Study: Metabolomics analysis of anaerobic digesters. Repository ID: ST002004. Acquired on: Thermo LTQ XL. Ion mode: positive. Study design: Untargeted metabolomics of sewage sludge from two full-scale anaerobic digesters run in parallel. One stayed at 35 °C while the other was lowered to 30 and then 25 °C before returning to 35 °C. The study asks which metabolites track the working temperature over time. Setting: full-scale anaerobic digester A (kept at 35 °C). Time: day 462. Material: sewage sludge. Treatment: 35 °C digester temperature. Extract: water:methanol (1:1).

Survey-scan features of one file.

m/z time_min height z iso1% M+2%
60.044 5.07 3.2e5 - - -
73.039 5.07 8.1e3 - - -
69.044 5.10 2.2e5 - - -
74.096 5.10 8.7e4 - - -
458.349 5.10 1.1e4 - - -
512.415 5.10 9.9e3 - - -
164.110 5.12 2.6e5 - - -
175.107 5.12 2.4e4 - - -
172.133 5.12 1.0e4 - - -
432.281 5.12 8.9e3 - - -
111.066 5.13 2.5e4 - - -
286.108 5.16 1.4e4 - - -
399.260 5.16 1.1e4 - - -
137.042 5.16 1.0e4 - - -
372.036 5.16 7.7e3 - - -
64.015 5.19 2.9e5 - - -
164.110 5.21 2.7e5 1 5 -
59.060 5.21 1.8e5 - - -
307.044 5.23 4.3e4 - - -
199.180 5.23 1.7e4 - - -
64.015 5.24 3.3e5 - - -
89.079 5.24 1.3e4 - - -
69.044 5.26 2.3e5 - - -
270.091 5.26 2.5e4 - - -
268.097 5.26 1.6e4 - - -
482.404 5.26 1.3e4 - - -
129.066 5.26 1.0e4 - - -
60.044 5.27 3.3e5 1 1 -
136.061 5.27 6.9e4 - - -
113.071 5.27 2.0e4 - - -
554.193 5.27 1.2e4 - - -
88.076 5.27 1.0e4 - - -
291.070 5.27 7.9e3 - - -
69.044 5.29 2.3e5 - - -
88.078 5.29 9.3e3 - - -
60.044 5.32 3.1e5 - - -
123.092 5.32 1.1e4 - - -
284.098 5.32 1.0e4 - - -
89.079 5.34 1.3e4 - - -
137.048 5.34 8.2e3 - - -
126.066 5.37 3.8e4 1 10 -
114.091 5.37 1.5e4 - - -
60.044 5.38 3.5e5 - - -
59.060 5.38 2.3e5 - - -
99.055 5.40 8.2e3 - - -
164.110 5.41 3.4e5 1 4 -
143.081 5.41 1.9e4 - - -
81.044 5.41 1.1e4 - - -
118.086 5.43 2.2e4 - - -
414.321 5.43 2.0e4 - - -
193.143 5.43 8.8e3 - - -
325.072 5.43 8.3e3 - - -
526.430 5.44 1.2e4 - - -
113.045 5.47 9.0e3 - - -
286.122 5.49 1.2e4 - - -
59.060 5.51 2.6e5 - - -
307.036 5.52 1.5e4 - - -
177.032 5.54 6.8e4 - - -
113.045 5.54 9.3e3 - - -
325.073 5.54 8.2e3 - - -
266.088 5.55 9.1e3 - - -
251.069 5.57 2.1e4 - - -
112.895 5.58 9.8e3 - - -
100.112 5.58 9.1e3 - - -
129.065 5.60 1.3e4 - - -
228.196 5.60 1.0e4 - - -
288.117 5.61 1.4e4 - - -
380.191 5.61 1.0e4 - - -
60.044 5.63 3.5e5 - - -
59.060 5.63 2.9e5 - - -
69.044 5.63 2.6e5 - - -
269.080 5.63 1.0e5 - - -
368.028 5.63 3.2e4 - - -
112.050 5.63 1.6e4 - - -
251.077 5.63 1.4e4 - - -
394.352 5.63 1.1e4 - - -
165.113 5.64 1.8e4 - - -
131.081 5.64 8.5e3 - - -
171.149 5.66 7.7e4 - - -
364.091 5.66 9.2e3 - - -
81.988 5.68 3.6e4 - - -
205.118 5.68 1.6e4 - - -
81.044 5.68 9.3e3 - - -
59.060 5.69 3.0e5 1 2 -
388.254 5.69 4.8e4 1 25 -
163.017 5.69 1.7e4 - - -
438.379 5.69 1.6e4 - - -
409.183 5.69 1.2e4 - - -
74.096 5.71 8.5e4 - - -
141.065 5.71 1.4e4 - - -
279.159 5.71 1.2e4 - - -
325.073 5.71 9.7e3 - - -
60.044 5.72 3.1e5 - - -
171.149 5.72 7.6e4 - - -
165.113 5.72 1.8e4 - - -
111.066 5.74 1.7e4 - - -
96.921 5.74 1.1e4 - - -
370.295 5.75 2.8e4 - - -
268.097 5.77 2.3e4 1 29 29
386.238 5.77 1.9e4 - - -
